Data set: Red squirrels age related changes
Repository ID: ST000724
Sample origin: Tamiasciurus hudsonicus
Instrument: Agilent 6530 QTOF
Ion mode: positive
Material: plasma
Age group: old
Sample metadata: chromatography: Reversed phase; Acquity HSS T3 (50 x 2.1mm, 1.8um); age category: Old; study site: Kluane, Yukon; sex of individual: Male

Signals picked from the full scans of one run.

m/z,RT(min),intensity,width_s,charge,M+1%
258.976,0.75,3.7e3,4,-,-
263.010,0.75,3.3e3,4,-,-
225.032,0.77,3.3e3,6,-,-
176.104,0.78,4.1e3,12,-,-
148.981,0.79,3.8e3,4,-,-
236.150,0.80,8.8e3,3,-,-
259.092,0.80,5.8e3,7,1,17
258.127,0.80,4.5e3,4,-,-
157.011,0.81,3.3e3,5,-,-
160.131,0.83,1.2e4,5,-,-
263.190,0.84,3.9e3,4,-,-
194.026,0.84,3.4e3,14,-,-
286.122,0.85,5.7e3,4,-,-
205.038,0.86,8.0e3,4,-,-
170.080,0.86,4.0e3,8,-,-
63.045,0.86,3.8e3,5,-,-
233.983,0.87,6.1e3,7,-,-
156.068,0.87,3.3e3,3,-,-
147.115,0.88,6.6e3,3,-,-
162.053,0.89,7.8e3,6,-,-
254.122,0.89,7.7e3,6,-,-
144.102,0.90,1.8e4,11,1,11
55.055,0.90,1.7e4,6,-,-
219.097,0.90,8.7e3,5,-,-
155.042,0.90,6.4e3,4,-,-
166.084,0.90,4.4e3,5,-,-
84.045,0.90,1.5e4,5,-,-
289.213,0.90,3.3e3,5,-,-
132.084,0.91,5.4e3,2,-,-
190.995,0.91,3.6e3,6,-,-
189.124,0.93,4.5e3,5,-,-
267.060,0.94,6.7e3,6,-,-
245.078,0.94,4.0e3,6,-,-
214.070,0.94,3.7e3,4,-,-
235.203,0.95,4.1e3,4,-,-
173.044,0.97,8.0e3,6,-,-
160.031,0.97,4.0e3,15,-,-
266.124,0.97,3.2e3,8,-,-
318.121,0.98,1.3e4,13,1,19
184.087,0.98,6.2e3,11,-,-
